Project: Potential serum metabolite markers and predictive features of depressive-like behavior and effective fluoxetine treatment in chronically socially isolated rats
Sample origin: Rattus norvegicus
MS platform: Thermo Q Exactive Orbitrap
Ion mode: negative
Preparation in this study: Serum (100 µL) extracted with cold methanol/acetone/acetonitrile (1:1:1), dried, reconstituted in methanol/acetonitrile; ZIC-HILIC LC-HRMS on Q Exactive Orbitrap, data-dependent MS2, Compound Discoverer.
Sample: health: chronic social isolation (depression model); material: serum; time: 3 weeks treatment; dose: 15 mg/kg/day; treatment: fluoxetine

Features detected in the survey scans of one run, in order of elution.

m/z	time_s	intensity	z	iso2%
228.0104	396	1.4e5	-	-
246.0078	396	1.3e5	-	-
380.1749	396	9.5e4	-	-
264.0546	396	8.7e4	-	-
710.2668	396	8.6e4	-	-
247.0279	396	6.4e4	-	-
295.0127	396	6.2e4	-	-
206.9976	396	5.7e4	-	-
89.0362	396	4.8e4	-	-
348.1124	396	4.2e4	-	-
322.0964	396	4.2e4	-	-
167.0394	396	3.7e4	-	-
316.0495	396	3.0e4	-	-
306.1017	396	2.9e4	-	-
373.0935	396	2.7e4	-	-
124.0171	396	2.4e4	-	-
203.0567	396	2.2e4	-	-
87.0123	396	2.0e4	-	-
89.0425	396	1.7e4	-	-
126.9063	396	1.7e4	-	-
89.0061	396	1.5e4	-	-
140.0001	396	1.4e4	-	-
173.0465	396	1.3e4	-	-
101.9348	396	1.2e4	-	-
99.0461	396	1.2e4	-	-
147.0311	399	5.6e5	-	-
117.0207	399	4.9e5	-	-
163.0623	399	4.5e5	-	-
129.0570	399	4.3e5	-	-
269.0877	399	4.1e5	1	-
512.2683	399	3.5e5	1	-
86.0001	399	2.6e5	-	-
356.0986	399	2.4e5	-	-
251.0774	399	2.3e5	1	-
222.0809	399	2.3e5	-	-
116.9299	399	2.2e5	-	-
164.0589	399	2.0e5	-	-
73.0296	399	1.9e5	-	-
115.0050	399	1.8e5	-	-
280.6219	399	1.8e5	2	-
173.9984	399	1.8e5	-	-
157.0154	399	1.4e5	1	-
310.0965	399	1.3e5	-	-
221.0670	399	1.3e5	-	-
71.0139	399	1.3e5	-	-
261.0786	399	1.1e5	-	-
456.2086	399	1.0e5	-	-
230.9971	399	1.0e5	-	-
277.0735	399	1.0e5	-	-
278.6061	399	9.2e4	2	-
377.1448	399	7.6e4	-	-
160.8979	399	7.6e4	-	-
283.1033	399	7.3e4	-	-
162.8951	399	7.0e4	-	-
177.0413	399	6.9e4	-	-
265.1478	399	6.9e4	-	-
159.0309	399	6.7e4	-	-
425.1468	399	5.7e4	-	-
263.0232	399	5.7e4	-	-
110.9771	399	5.5e4	-	-
349.0947	399	5.4e4	-	-
160.0262	399	5.1e4	-	-
168.0164	399	4.9e4	-	-
218.0674	399	4.5e4	-	-
300.0393	399	4.5e4	-	-
324.9652	399	4.4e4	-	-
326.9625	399	4.2e4	-	-
361.1505	399	4.2e4	-	-
262.9863	399	4.1e4	-	-
146.0293	399	4.0e4	-	-
325.1843	399	4.0e4	-	-
309.1740	399	3.9e4	-	-
311.1686	399	3.8e4	-	-
85.0299	399	3.7e4	-	-
63.9925	399	3.6e4	-	-
318.0049	399	3.6e4	-	-
212.0029	399	3.6e4	-	-
305.0686	399	3.3e4	-	-
201.0233	399	3.0e4	-	-
191.0569	399	3.0e4	-	-
391.0882	399	3.0e4	-	-
291.1084	399	2.9e4	-	-
135.0309	399	2.8e4	-	-
79.9568	399	2.7e4	-	-
249.0983	399	2.6e4	-	-
205.0721	399	2.4e4	-	-
204.9448	399	2.4e4	-	-
117.9301	399	2.3e4	-	-
123.0100	399	2.2e4	-	-
277.0540	399	2.1e4	-	-
219.0514	399	2.0e4	-	-
276.0771	399	1.9e4	-	-
69.0346	399	1.8e4	-	-
96.9611	399	1.8e4	-	-
62.9853	399	1.6e4	-	-
297.1529	399	1.6e4	-	-
168.0312	399	1.4e4	-	-
133.9930	399	1.2e4	-	-
215.0334	402	3.0e5	1	30
116.9085	402	1.8e5	-	-
